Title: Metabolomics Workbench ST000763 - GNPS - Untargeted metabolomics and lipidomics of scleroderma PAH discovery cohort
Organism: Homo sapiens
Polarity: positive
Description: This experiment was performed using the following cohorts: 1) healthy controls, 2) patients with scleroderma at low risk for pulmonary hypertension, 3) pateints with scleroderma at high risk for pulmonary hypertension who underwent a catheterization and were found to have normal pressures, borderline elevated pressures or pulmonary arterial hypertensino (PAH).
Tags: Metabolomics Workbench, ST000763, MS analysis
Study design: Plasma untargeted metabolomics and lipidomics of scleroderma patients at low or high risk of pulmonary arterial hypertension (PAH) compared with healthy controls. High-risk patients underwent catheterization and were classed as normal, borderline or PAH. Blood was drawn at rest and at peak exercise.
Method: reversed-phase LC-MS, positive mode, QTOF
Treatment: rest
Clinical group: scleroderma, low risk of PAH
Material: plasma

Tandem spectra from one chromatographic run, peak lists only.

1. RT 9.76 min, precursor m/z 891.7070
0-10%: m/z 116.1429 493.4206 578.5178 591.5086 594.5031 604.5402 617.5097 618.5284 745.6204 771.6232 792.7763 797.6639 804.7756 809.6417 809.6697 831.6561 874.6826
40-100%: m/z 891.6990

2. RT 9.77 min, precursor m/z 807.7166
0-10%: m/z 184.0717 510.4558 790.6840 797.6628 805.1179
10-40%: m/z 59.0637
40-100%: m/z 807.7184

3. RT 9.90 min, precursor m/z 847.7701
10-40%: m/z 546.4640 547.4653 551.4946 552.4980 572.4753 573.4797 576.4969 600.5062 603.5275 760.5842
40-100%: m/z 548.4724 549.4792 550.4830 574.4850 575.4939 601.5095 602.5139 830.7228

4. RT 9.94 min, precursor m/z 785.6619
0-10%: m/z 185.0769 783.1655
10-40%: m/z 184.0734
40-100%: m/z 785.6612

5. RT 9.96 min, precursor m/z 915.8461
0-10%: m/z 88.1134 578.5219 602.5272 606.5546 615.4957 616.5042
10-40%: m/z 898.7582
40-100%: m/z 603.5352 604.5392

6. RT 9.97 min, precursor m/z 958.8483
0-10%: m/z 88.1131 598.4797 625.5164 630.6201 637.5248 659.5211 661.5175 673.5223 774.6641 800.6645 800.6884 875.7095 876.6606 876.7844 900.7118 923.8994 926.7781
40-100%: m/z 876.7133

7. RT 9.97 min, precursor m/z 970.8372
0-10%: m/z 203.1811 311.2362 337.2730 339.2900 621.2968 647.5039 671.5020 673.5211 845.5447 905.6353 935.6865
10-40%: m/z 697.5220 953.7640
40-100%: m/z 623.5042 625.5188 649.5173

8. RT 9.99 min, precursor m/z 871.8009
0-10%: m/z 243.2112 261.2220 262.2251 313.2747 337.2744 571.4716 578.5222 599.5038
10-40%: m/z 572.4762 600.5073 836.7213
40-100%: m/z 573.4884 574.4910 575.5034 576.5062 597.4885 598.4915 854.7309

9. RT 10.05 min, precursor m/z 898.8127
0-10%: m/z 550.4896 551.4937 626.5247
10-40%: m/z 575.5001 576.5073 577.5089 597.4851 598.4899 624.5065 625.5095 627.5237 863.7430
40-100%: m/z 599.4960 600.5078 601.5125 602.5220 603.5263 881.7507

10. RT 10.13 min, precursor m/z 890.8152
0-10%: m/z 83.0869 88.1132 100.1128 264.2692 551.5056 575.5030 578.5312 586.5972 589.4918 591.4871 603.5349 617.5113 873.7545
10-40%: m/z 577.5173 579.5338
40-100%: m/z 890.8101

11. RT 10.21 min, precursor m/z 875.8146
0-10%: m/z 551.4948 552.4955 573.4874 599.5002 603.5251
10-40%: m/z 574.4895 600.5056 604.5309 840.7455
40-100%: m/z 575.4943 576.5024 577.5120 578.5170 579.5234 580.5277 601.5109 602.5150 858.7535

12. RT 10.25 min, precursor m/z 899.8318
10-40%: m/z 339.2897 552.5049 575.5031 597.4870 598.4915 601.5186 603.5344 625.5192 864.7524
40-100%: m/z 576.5067 577.5190 578.5222 599.5035 600.5063 602.5222 604.5375 626.5226 882.7626

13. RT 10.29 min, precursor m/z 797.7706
0-10%: m/z 239.2379 468.4092 579.5359 607.5692
10-40%: m/z 495.4414 551.5040 580.5380 608.5698
40-100%: m/z 496.4431 523.4721 524.4757 552.5057

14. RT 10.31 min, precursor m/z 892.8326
0-10%: m/z 88.0767 100.1126 264.2728 323.0930 552.5005 575.3768 576.5038 577.5168 579.5355 605.5491 827.6522 832.7486 857.6742 857.7155 875.7402 875.8395
10-40%: m/z 88.1135
40-100%: m/z 892.8275

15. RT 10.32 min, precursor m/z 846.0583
10-40%: m/z 266.2726 546.5634 828.8301
40-100%: m/z 574.5696 601.5175

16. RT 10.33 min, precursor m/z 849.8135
0-10%: m/z 263.2382 313.2750 547.4732 548.4763 603.5338 832.7475
10-40%: m/z 549.4883 551.5043 577.5196 578.5225 604.5393
40-100%: m/z 550.4918 552.5070 575.5039 576.5070

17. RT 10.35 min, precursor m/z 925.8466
0-10%: m/z 203.1799 269.2271 288.2419 337.2747 341.3068 652.5381
10-40%: m/z 287.2375 577.5200 578.5238 623.5041 624.5079 625.5201 626.5229 627.5357 628.5400
40-100%: m/z 603.5354 604.5392 908.7789

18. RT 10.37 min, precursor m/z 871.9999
10-40%: m/z 184.0729 262.2393 552.5035 572.5438 574.4734 574.5973 576.5104 598.4741 599.5363
40-100%: m/z 572.5717 573.4932 574.5014 598.5873 600.6120 601.5147 854.7240 854.8199 854.8472

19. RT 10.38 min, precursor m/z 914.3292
0-10%: m/z 608.8632 613.8925 614.8970
10-40%: m/z 611.8804 612.8864
40-100%: m/z 609.8673 610.8741 914.3274

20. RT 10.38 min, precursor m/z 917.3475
0-10%: m/z 614.8945
10-40%: m/z 611.8809
40-100%: m/z 612.8849 613.8922 917.3452

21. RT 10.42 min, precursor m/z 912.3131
0-10%: m/z 565.5157 577.5204 599.4981 611.8803 612.8867 613.5189 625.5186 627.5295 894.8638
10-40%: m/z 591.5354 601.5161 603.5326 607.8545 608.8586 609.8696 610.8736 895.7695
40-100%: m/z 912.3115

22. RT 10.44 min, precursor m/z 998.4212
0-10%: m/z 88.0737 88.0830 89.1150 101.1102 116.1427 355.0670 429.0718 429.0901 445.1072 445.1280 577.5298 601.5292 981.8391
10-40%: m/z 100.1140 371.0942 855.7263
40-100%: m/z 88.1130 998.4081

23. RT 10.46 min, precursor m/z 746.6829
0-10%: m/z 74.0971 83.0882 102.1247 317.1874 318.1793 370.3450 605.5339
10-40%: m/z 100.1138 184.0716 369.3561
40-100%: m/z 746.6809

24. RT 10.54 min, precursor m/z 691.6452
0-10%: m/z 147.1167 161.1316 243.2108 674.6000
40-100%: m/z 369.3516 370.3548

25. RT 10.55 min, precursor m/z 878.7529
0-10%: m/z 265.2523 266.2569 549.4871 575.5037 606.5520 607.5549 875.9948
10-40%: m/z 576.5068 580.5363 581.5406 603.5345 861.7818
40-100%: m/z 577.5157 578.5208 579.5238 604.5370 605.5399

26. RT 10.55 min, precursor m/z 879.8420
0-10%: m/z 550.4906 576.5076 603.5339 607.5583 608.5640 634.5836 862.7839 876.9949
10-40%: m/z 577.5139 581.5410 582.5423 604.5381
40-100%: m/z 578.5209 579.5254 580.5291 605.5412 606.5446

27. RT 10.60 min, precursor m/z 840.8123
0-10%: m/z 579.5340 594.5524 595.5590
10-40%: m/z 537.4855 551.5030 552.5074 565.5173 580.5381
40-100%: m/z 538.4901 539.4908 553.5057 566.5219 567.5248 581.5380

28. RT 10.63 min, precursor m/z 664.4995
0-10%: m/z 147.1212 215.1784 367.3431 495.2740 496.2715 608.3842 608.4277 629.5336 646.5651 647.4448
10-40%: m/z 552.3425
40-100%: m/z 369.3517

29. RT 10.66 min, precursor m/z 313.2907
0-10%: m/z 88.1104 102.1272 116.1407 117.1578 131.0935 145.1031 149.1325 154.1080 187.1493 203.1798 240.1748 268.1688 269.0340 296.2062
10-40%: m/z 313.2947
40-100%: m/z 91.0555 149.0232 205.0861

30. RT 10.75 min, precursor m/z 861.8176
0-10%: m/z 184.0731 267.2687 561.5131 561.5248 563.5065 564.5038 564.5298 564.5551 578.5231 587.5320 604.5582
10-40%: m/z 588.5406 605.5718 760.6054 844.7821
40-100%: m/z 577.5180 579.5351 605.5476
